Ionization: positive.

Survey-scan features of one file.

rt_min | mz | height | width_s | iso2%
14.11 | 114.075 | 5.1e0 | 8 | -
14.11 | 181.922 | 5.1e0 | 9 | -
14.13 | 113.961 | 1.9e1 | 12 | -
14.13 | 408.360 | 1.9e1 | 6 | -
14.13 | 391.821 | 6.1e0 | 9 | -
14.13 | 366.304 | 4.1e0 | 16 | -
14.15 | 128.033 | 8.1e0 | 7 | -
14.16 | 391.281 | 1.6e1 | 8 | -
14.16 | 250.857 | 1.2e1 | 10 | -
14.20 | 458.410 | 6.9e0 | 7 | -
14.22 | 584.467 | 1.0e1 | 19 | -
14.22 | 149.020 | 8.1e0 | 18 | -
14.22 | 597.451 | 8.1e0 | 7 | -
14.23 | 119.960 | 7.1e0 | 17 | -
14.25 | 153.130 | 1.0e1 | 27 | -
14.25 | 108.908 | 5.1e0 | 10 | -
14.27 | 540.436 | 1.3e1 | 17 | -
14.28 | 142.991 | 1.1e1 | 21 | -
14.28 | 184.923 | 9.1e0 | 12 | -
14.28 | 790.584 | 8.1e0 | 6 | -
14.28 | 187.919 | 7.1e0 | 13 | -
14.30 | 438.374 | 2.1e1 | 10 | -
14.30 | 496.421 | 1.4e1 | 9 | -
14.30 | 149.931 | 1.4e1 | 21 | -
14.30 | 183.964 | 1.1e1 | 9 | -
14.30 | 112.518 | 8.1e0 | 14 | -
14.30 | 338.334 | 8.1e0 | 13 | -
14.30 | 102.129 | 8.1e0 | 15 | -
14.32 | 297.083 | 1.6e1 | 7 | -
14.32 | 153.125 | 8.1e0 | 15 | -
14.33 | 484.387 | 1.3e1 | 9 | -
14.33 | 100.470 | 5.7e0 | 7 | -
14.33 | 172.986 | 5.1e0 | 9 | -
14.35 | 102.084 | 1.4e1 | 9 | -
14.37 | 483.389 | 1.3e1 | 4 | -
14.39 | 102.129 | 8.1e0 | 15 | -
14.39 | 414.420 | 3.0e0 | 8 | -
14.40 | 111.519 | 1.4e1 | 6 | -
14.40 | 100.957 | 8.1e0 | 12 | -
14.40 | 399.310 | 8.1e0 | 10 | -
